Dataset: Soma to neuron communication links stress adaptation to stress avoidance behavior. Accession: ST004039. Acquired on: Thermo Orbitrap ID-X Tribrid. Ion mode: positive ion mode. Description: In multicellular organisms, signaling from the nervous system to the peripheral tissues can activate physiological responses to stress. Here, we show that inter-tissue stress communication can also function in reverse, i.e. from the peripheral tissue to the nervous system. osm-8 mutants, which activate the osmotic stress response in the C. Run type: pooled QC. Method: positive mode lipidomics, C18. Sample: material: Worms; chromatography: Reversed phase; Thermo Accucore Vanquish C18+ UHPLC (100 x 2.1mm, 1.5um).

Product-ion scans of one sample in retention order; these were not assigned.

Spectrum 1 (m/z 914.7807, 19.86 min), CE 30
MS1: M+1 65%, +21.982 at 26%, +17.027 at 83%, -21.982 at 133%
strong (>30%): 184.0732
medium (5-30%): 615.5001 577.5231 163.8619 149.1328 121.1009

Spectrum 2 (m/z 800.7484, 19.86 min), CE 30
strong (>30%): 533.4556 481.4274 184.0741 102.1279
medium (5-30%): 257.1182 121.1018 95.0852

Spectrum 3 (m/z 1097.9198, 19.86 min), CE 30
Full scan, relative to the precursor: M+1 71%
strong (>30%): 603.5348
medium (5-30%): 364.3013 354.9853 239.1458 153.0708

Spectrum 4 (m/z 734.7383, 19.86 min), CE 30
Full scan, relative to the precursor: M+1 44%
strong (>30%): 438.6948 102.1278 88.1122
medium (5-30%): 654.3707 382.3051

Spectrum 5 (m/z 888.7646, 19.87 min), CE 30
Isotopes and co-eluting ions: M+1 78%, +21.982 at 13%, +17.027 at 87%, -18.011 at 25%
strong (>30%): 603.5116 575.5043 381.1126 277.2168 184.0743 184.0540 95.0856

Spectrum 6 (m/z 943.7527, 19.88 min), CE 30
strong (>30%): 126.7038 110.0988

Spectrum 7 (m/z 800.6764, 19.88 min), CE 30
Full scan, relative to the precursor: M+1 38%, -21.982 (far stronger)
strong (>30%): 535.4743 515.4108 184.0737 121.1009
medium (5-30%): 143.1230

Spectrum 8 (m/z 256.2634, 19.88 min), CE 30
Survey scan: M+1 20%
strong (>30%): 256.2631
medium (5-30%): 194.0102 50.9606

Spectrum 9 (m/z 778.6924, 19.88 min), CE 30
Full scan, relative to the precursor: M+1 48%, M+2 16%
strong (>30%): 184.0726 118.1228 83.0856

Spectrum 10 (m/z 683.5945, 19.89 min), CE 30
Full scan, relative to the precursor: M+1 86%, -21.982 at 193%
strong (>30%): 683.5993
medium (5-30%): 525.8438 214.6746 98.2817 82.3762

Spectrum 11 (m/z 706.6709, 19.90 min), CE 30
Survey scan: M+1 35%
strong (>30%): 642.3243 641.9676 495.2717 382.4388 256.9772 127.8916 88.1120

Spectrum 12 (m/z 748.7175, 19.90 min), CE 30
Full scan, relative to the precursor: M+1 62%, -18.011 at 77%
strong (>30%): 102.1276 88.1119
medium (5-30%): 727.7828 175.7777 149.7126

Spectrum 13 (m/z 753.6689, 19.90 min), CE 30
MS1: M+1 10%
strong (>30%): 495.4310 467.3964 148.9303 109.1008 97.1005 95.0853 88.1121 81.0700

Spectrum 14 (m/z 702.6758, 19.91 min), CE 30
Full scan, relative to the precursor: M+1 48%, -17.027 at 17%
strong (>30%): 301.1374 201.2550 133.0863 89.0598

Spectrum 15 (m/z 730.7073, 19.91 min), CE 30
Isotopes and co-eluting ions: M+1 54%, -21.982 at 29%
strong (>30%): 654.3721 589.5360 339.2892

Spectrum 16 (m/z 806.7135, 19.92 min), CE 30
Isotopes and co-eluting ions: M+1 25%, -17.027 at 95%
strong (>30%): 337.2324 244.2000 212.9896 184.0729 178.1778 170.1593

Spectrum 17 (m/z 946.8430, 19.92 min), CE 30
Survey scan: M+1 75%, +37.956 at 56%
strong (>30%): 643.4733 603.5386 544.8132 109.1016

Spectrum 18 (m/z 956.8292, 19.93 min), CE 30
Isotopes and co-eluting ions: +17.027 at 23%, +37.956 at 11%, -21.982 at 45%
strong (>30%): 639.5325 625.5190 617.5496 287.2378 175.1469 138.9033 135.1174 119.0853 105.0702
medium (5-30%): 659.2408 364.1442

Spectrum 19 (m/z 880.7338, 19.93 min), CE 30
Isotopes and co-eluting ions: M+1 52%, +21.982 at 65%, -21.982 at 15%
strong (>30%): 564.5110 563.5023 561.4811 273.2520 121.1009 109.1009

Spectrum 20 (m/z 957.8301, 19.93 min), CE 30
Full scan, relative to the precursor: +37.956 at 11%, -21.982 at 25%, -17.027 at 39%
strong (>30%): 287.2361 181.2779 125.5338

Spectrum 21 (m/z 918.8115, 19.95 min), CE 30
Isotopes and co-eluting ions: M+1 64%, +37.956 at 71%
strong (>30%): 681.1293 639.4402 619.4774 617.5531 605.5406 604.5350 603.5390 589.5115 588.5053 587.5002 575.5106 187.0059 184.0739

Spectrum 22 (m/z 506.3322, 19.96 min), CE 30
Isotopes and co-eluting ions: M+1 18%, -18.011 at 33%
strong (>30%): 88.1119
medium (5-30%): 329.0076 278.5117 170.3840 102.1275

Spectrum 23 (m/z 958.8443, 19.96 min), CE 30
strong (>30%): 668.8507 530.1973 290.6679 132.7074 129.8065

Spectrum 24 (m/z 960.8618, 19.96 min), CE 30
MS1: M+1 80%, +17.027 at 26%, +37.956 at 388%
strong (>30%): 311.2961 149.3630 113.4089 102.1278
medium (5-30%): 119.0279

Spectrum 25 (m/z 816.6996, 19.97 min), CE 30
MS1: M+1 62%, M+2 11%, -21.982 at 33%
strong (>30%): 461.4112 184.0737 129.4721

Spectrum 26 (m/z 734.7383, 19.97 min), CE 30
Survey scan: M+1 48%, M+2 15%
strong (>30%): 88.1119

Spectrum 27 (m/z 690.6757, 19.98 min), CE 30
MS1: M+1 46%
strong (>30%): 331.2243 311.7701 254.1111 198.2430 184.0736 109.1008 97.1012 95.0855 88.1118 83.0851

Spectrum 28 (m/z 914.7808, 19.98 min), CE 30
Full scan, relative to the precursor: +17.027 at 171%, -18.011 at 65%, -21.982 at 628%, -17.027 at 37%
strong (>30%): 184.0731
medium (5-30%): 603.5417 577.5179 277.2182 260.2100 119.0855

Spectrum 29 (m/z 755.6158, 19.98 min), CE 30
strong (>30%): 755.6204
medium (5-30%): 312.0622 100.9996

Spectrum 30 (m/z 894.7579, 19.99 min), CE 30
strong (>30%): 686.9327 591.5341 590.5266 577.5176 572.4617 149.1324 142.1069 135.1172 107.0858

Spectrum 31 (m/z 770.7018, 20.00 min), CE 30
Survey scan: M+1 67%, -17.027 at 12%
strong (>30%): 612.5046 400.7554 88.1122 81.8858

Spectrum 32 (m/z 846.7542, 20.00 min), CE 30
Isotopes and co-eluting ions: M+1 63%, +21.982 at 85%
strong (>30%): 764.4434 403.8846 226.0936 184.0737

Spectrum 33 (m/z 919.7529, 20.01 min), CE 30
strong (>30%): 919.7408 619.5325 603.5358 587.4991 303.3452 135.1166 121.1009 109.1010
medium (5-30%): 319.2481

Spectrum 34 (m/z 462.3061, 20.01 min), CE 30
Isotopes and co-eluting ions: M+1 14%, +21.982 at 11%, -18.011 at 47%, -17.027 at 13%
strong (>30%): 102.1273 88.1117
medium (5-30%): 288.6315 186.3178 177.9925 90.7302 82.5654 57.8825

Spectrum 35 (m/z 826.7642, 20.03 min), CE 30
strong (>30%): 551.5042 184.0737 135.1175 102.1279 95.0852 93.0695

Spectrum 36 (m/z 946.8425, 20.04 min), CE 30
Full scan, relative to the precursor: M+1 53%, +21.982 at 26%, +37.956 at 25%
strong (>30%): 689.4558 624.3586 620.4419 460.6565 367.0016 282.0269 281.9142 141.9890

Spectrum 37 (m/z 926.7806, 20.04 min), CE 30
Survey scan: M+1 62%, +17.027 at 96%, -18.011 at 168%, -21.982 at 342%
strong (>30%): 926.7744 829.5976 589.5198 587.5008 288.0396 135.1172 113.0092 102.1278

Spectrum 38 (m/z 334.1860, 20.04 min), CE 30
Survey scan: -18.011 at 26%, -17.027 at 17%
strong (>30%): 317.5097 245.1511 223.5011 102.4557 77.1043 67.4690 60.5277

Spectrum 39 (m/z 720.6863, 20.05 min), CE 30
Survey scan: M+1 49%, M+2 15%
strong (>30%): 630.8586 388.9754 335.3180 284.8073 101.0041 88.1118 82.0928

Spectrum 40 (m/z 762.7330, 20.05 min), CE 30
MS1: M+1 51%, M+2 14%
strong (>30%): 88.1119

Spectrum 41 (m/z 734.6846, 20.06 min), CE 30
strong (>30%): 88.1119

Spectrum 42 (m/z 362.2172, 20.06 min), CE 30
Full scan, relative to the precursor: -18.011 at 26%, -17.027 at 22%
strong (>30%): 88.1121 62.5670 53.9539

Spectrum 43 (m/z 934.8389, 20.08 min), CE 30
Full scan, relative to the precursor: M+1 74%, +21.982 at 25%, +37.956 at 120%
strong (>30%): 619.5568 617.5478 603.5355 589.5180 368.0048

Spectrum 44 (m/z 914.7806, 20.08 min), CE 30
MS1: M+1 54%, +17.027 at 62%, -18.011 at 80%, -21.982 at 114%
strong (>30%): 184.0735 102.1278
medium (5-30%): 615.5234 601.5127 575.5084 149.9863 142.9366 128.0256 99.0107 97.9040

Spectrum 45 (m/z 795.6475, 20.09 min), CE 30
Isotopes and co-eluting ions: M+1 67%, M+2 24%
strong (>30%): 795.6481
medium (5-30%): 621.3710 531.2899 184.0728
weak (<5%): 263.9965

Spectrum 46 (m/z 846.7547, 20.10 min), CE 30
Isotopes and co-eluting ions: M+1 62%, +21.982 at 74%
strong (>30%): 263.9380 187.9759 184.0740 122.0809 95.0858

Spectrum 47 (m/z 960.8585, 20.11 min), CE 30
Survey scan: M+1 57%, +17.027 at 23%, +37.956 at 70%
strong (>30%): 615.5449 175.0835 136.1648 110.1193 102.1274

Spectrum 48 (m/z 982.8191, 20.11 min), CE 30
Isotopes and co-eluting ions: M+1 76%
strong (>30%): 733.2487 576.5521 575.5406 311.3148 310.3109 231.1066 210.8371 205.9230

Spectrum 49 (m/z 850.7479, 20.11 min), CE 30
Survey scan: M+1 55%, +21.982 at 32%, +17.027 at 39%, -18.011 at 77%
strong (>30%): 577.2945 549.4916 315.2078 285.2238 150.0597 102.1276 95.0854

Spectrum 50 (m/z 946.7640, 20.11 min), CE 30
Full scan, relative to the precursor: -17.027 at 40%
strong (>30%): 665.4467 645.4870 625.5127 624.5236 145.1020 135.1173 131.0858 119.0850 109.1016

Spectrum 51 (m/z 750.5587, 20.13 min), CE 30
strong (>30%): 88.1119
medium (5-30%): 89.1152

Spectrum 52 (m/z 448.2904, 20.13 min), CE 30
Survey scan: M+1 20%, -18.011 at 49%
strong (>30%): 88.1119
medium (5-30%): 448.2939 124.1524 102.1280 74.0965

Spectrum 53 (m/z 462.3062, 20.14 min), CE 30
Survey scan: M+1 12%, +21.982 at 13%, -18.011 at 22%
strong (>30%): 102.1279 88.1120
medium (5-30%): 240.8778 173.5697 67.7187 66.2971 50.4777

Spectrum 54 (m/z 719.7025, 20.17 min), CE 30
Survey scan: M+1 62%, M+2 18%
strong (>30%): 280.2350 279.2325 261.2233 161.1326 135.1169 121.1008 111.1175 109.1006 97.1012 95.0858 88.1121 85.1009 83.0855 81.0701
medium (5-30%): 699.8598 262.2279 112.1206

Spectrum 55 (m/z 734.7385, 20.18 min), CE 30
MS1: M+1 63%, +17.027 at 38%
strong (>30%): 415.0648 380.1704 368.7890 102.1274 88.1119

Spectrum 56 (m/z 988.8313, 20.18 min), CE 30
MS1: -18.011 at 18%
strong (>30%): 339.0665 183.2038 175.3859

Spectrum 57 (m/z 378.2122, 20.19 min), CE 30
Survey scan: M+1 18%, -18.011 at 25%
strong (>30%): 204.0679 88.1119 74.0966
medium (5-30%): 154.9099

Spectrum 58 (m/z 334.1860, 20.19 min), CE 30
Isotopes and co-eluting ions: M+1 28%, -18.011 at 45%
strong (>30%): 256.9131 253.6808 134.1652 86.8099 63.6780 58.9954

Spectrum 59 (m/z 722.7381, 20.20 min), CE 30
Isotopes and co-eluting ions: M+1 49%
strong (>30%): 88.1119
medium (5-30%): 602.5692 376.8551 232.8920

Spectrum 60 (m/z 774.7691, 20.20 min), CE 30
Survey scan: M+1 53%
strong (>30%): 88.1119

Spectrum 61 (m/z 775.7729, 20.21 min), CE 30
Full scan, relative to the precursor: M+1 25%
strong (>30%): 88.1119
medium (5-30%): 89.1155

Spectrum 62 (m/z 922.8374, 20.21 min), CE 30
strong (>30%): 813.6961 621.4893 605.5438 603.5294 176.0164

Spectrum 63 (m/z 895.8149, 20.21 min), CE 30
strong (>30%): 890.3683 592.5460 590.5285 578.5278 577.5153 575.4965 564.5027 284.7212 205.7968 153.1813 145.1011 131.0853 121.1008 109.1015 105.0706 95.0853
